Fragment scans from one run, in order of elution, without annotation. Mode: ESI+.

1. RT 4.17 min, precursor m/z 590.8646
87.0535:14 89.0583:19 133.0860:74 175.0947:21 177.1112:71 221.1370:15 233.0787:24 249.1447:15 277.1064:34 277.1403:12 278.1099:12 279.1562:42 337.1014:100 365.1351:70 383.1620:15 385.2502:13 421.1520:42 589.2198:13

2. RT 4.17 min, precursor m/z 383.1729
105.0354:11 118.0888:10 185.0491:17 187.0654:11 197.0097:13 205.0822:10 209.0497:13 209.1224:12 211.0643:25 217.0759:12 219.0886:10 229.0734:45 247.0854:100 248.0867:11 249.0727:10 276.9825:10 285.1211:10 318.0777:11

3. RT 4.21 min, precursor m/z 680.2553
337.1025:50 338.1081:9 339.1093:2 365.1343:100 366.1378:24 367.1396:3 367.1880:1

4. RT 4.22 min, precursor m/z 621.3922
133.0853:23 151.1152:10 175.0992:12 177.1180:11 232.1254:15 250.0874:10 275.0846:9 277.1043:100 278.1069:18 278.1493:10 279.1558:11 307.1178:9 337.1062:60 338.1042:12 365.1330:27 366.1513:16 377.1895:11 435.1309:9

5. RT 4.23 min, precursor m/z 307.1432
103.0576:2 105.0306:3 129.0680:2 141.0220:2 155.0390:8 173.0470:17 191.0643:15 194.0720:2 199.0445:3 207.0899:2 209.0682:100 210.0680:8 211.0693:3 215.0230:3 227.0839:5 233.0371:3 247.0872:3 271.0212:3

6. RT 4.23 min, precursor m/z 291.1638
132.0376:6 160.0863:6 175.0830:31 176.0835:11 187.0332:11 191.0637:13 193.0923:100 194.0962:15 195.0855:20 201.0428:9 209.0702:22 231.1038:8 232.1010:6 233.0959:9 250.0979:7 256.1499:9 273.1570:21 275.1561:9

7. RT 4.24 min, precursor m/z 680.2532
243.0954:2 335.1749:1 337.1039:52 337.1853:1 338.1049:10 339.1082:1 365.1346:100 365.2054:1 366.1367:22 367.1420:3 368.2127:1 678.3509:1

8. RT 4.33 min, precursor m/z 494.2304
102.0666:8 105.0341:21 107.0533:11 133.0833:7 146.0930:10 149.0633:9 155.1009:8 177.1107:9 178.0647:35 231.0050:8 233.0768:12 267.0526:8 285.0540:8 334.0911:17 335.1248:25 336.1451:100 337.1039:7 364.0886:8

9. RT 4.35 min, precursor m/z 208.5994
105.0345:100 105.0728:12 107.0491:59 108.0534:10 109.1029:10 119.0832:8 123.0799:19 123.1084:8 135.0867:9 149.0596:65 150.0696:9 160.9907:13 165.0381:10 179.0025:15 183.0523:25 191.0629:8 197.0111:15 199.0440:17

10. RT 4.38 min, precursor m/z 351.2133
105.0322:8 107.0467:18 119.0513:8 123.0463:11 133.0660:7 163.0067:7 184.0082:8 190.9583:9 197.0074:8 215.0209:11 223.0666:10 228.0325:10 242.1001:7 247.1312:8 287.1219:9 315.1191:10 333.2050:24 351.2155:100

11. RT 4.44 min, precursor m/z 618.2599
107.0473:5 121.0451:4 122.0363:4 181.0504:3 255.1547:3 275.0753:4 305.1769:8 307.1515:4 335.0894:5 337.1042:4 338.1039:7 356.2123:3 365.1359:7 432.2233:3 437.0160:3 615.2352:24 616.2432:34 618.2557:100

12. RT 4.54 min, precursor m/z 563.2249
247.0921:4 249.1092:33 250.1111:6 251.1200:2 251.1594:4 263.1295:2 266.1321:2 268.0535:2 285.1176:6 319.0544:2 335.1857:6 337.1032:100 337.1944:2 338.1071:16 339.1058:2 356.1051:2 365.1331:9 366.1364:4

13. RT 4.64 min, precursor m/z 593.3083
127.0759:2 211.0695:2 251.1633:6 252.1692:3 277.1754:7 278.1777:2 296.0647:2 305.1454:2 323.1077:2 337.1029:11 338.1049:2 340.1175:2 363.1707:2 365.1345:100 366.1370:14 367.1396:2 383.0916:3 463.2839:3

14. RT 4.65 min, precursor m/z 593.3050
139.0567:2 149.0230:2 163.0755:2 249.1419:2 251.1581:5 277.1776:18 278.1816:3 281.1702:2 335.0904:2 337.1012:11 339.1129:2 365.1341:100 365.1884:3 366.1382:18 367.1346:2 367.2010:3 368.2080:2 385.1853:3

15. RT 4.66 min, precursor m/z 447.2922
160.0939:11 161.0620:9 177.1275:11 205.0840:11 216.1232:9 216.8990:10 233.0820:13 234.0995:9 235.0861:10 251.1522:16 261.1087:12 269.0795:13 279.0754:10 289.1406:9 313.0764:12 334.0926:12 357.2133:9 447.2886:100

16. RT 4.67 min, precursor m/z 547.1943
81.0372:2 105.0326:1 173.1437:1 212.9344:1 213.0656:1 233.0785:14 234.0857:1 237.0413:1 251.1615:2 261.1066:2 315.1227:2 319.1866:1 337.1033:100 337.2286:1 338.1056:21 339.1111:2 387.0760:1 502.3630:1

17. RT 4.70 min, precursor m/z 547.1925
127.1077:1 177.0922:2 183.0592:2 183.1223:1 189.1601:1 227.1587:2 233.0779:11 233.1150:2 239.0807:2 258.0987:2 261.1065:4 307.1493:2 312.1739:2 317.1309:2 324.6661:2 337.1029:100 338.1099:24 365.1359:1

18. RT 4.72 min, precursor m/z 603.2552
243.0937:1 247.0779:1 261.1060:13 262.1105:3 365.1344:100 365.1882:2 365.2635:2 366.1385:21 367.1386:3 368.1393:1 373.1989:1 385.1917:2

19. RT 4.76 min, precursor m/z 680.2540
243.1004:1 337.1027:46 338.1073:6 339.1100:1 349.1977:1 351.2128:10 352.2138:2 365.1348:100 365.1995:2 366.1372:29 367.1393:2 369.2237:1 370.2116:2 385.1851:2 445.2393:1

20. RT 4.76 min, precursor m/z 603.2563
105.0372:2 134.1325:2 181.0616:2 195.1797:2 215.0237:2 243.1043:4 244.1067:2 261.1110:14 290.1436:2 309.2145:2 351.2076:2 365.1343:100 365.3685:3 366.1383:23 367.1783:5 368.1845:2 385.1836:2 476.2748:2

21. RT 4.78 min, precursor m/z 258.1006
77.0387:1 105.0335:100 106.0357:11 123.0455:1 160.9900:5 163.0748:24 164.0781:10 179.0018:5 197.0131:8 215.0225:16 216.0260:2 233.0346:3

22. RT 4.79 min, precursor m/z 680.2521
261.1057:3 335.1903:1 337.1044:42 338.1057:9 339.1007:1 349.1844:1 351.2069:6 365.1352:100 365.1934:2 366.1366:20 367.1376:4 367.1694:2 367.2097:2 369.2123:2 385.1878:1 393.0529:3 445.2242:2 446.2380:1

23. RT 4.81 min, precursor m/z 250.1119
99.0295:15 105.0328:62 106.0354:15 133.0290:7 163.0227:19 163.0750:22 173.0188:10 181.0355:14 199.0441:100 200.0484:12 201.0403:9 205.0595:6 217.0379:8 221.0663:24 222.0707:14 239.0743:50 240.0777:25 241.0798:10

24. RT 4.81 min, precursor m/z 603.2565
243.0942:2 261.1090:24 262.1128:4 347.1554:1 365.1346:100 365.2018:1 366.1391:20 367.1423:3 367.1742:4 368.1909:2 369.2238:2 383.1830:1 385.1905:3

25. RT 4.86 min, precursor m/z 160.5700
77.0394:11 91.0557:7 100.0310:8 105.0335:100 106.0391:11 119.0049:4 120.0897:4 133.0326:5

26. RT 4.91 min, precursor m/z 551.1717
105.0332:15 160.9902:7 163.0719:10 179.0014:17 197.0099:11 207.0541:9 215.0214:75 233.0353:11 277.0758:33 295.0840:92 296.0832:11 313.0516:20 313.0939:100 314.0995:8 331.0611:47 332.0647:13 333.0520:16 515.1836:8

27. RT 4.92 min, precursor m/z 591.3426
231.1070:2 253.1298:3 261.1095:100 262.1115:13 263.1149:2 271.1391:7 273.1398:2 317.1935:3 335.2061:7 336.2076:3 351.2081:3 353.2277:94 354.2282:17 355.2172:5 371.2269:20 372.2284:5 373.2299:4 387.2060:4

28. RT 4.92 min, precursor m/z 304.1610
149.0101:15 151.0270:18 160.9893:17 178.9998:28 197.0107:82 211.0629:39 215.0229:100 215.0529:17 229.0717:35 231.0915:37 233.0289:16 247.0857:35 251.0941:65 263.0828:17 269.1037:94 271.1140:31 287.1177:77 295.0847:19

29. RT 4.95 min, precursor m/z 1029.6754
369.1922:6 387.2039:16 388.2086:3 697.4191:1 699.4333:100 700.4380:36 701.4393:9 703.4246:1

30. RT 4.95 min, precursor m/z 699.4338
247.0845:2 287.1167:2 351.1817:2 353.2256:11 354.2304:4 365.1358:5 366.1359:4 367.2074:10 368.2133:3 369.1955:49 370.1970:8 371.2045:2 385.1886:2 387.2044:100 388.2084:20 389.2036:3 391.1980:2 699.4329:11

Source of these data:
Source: Homo sapiens
MS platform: maXis
Study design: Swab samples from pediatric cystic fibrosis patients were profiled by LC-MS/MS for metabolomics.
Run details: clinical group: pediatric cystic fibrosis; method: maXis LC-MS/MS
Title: Pediatric CF samples
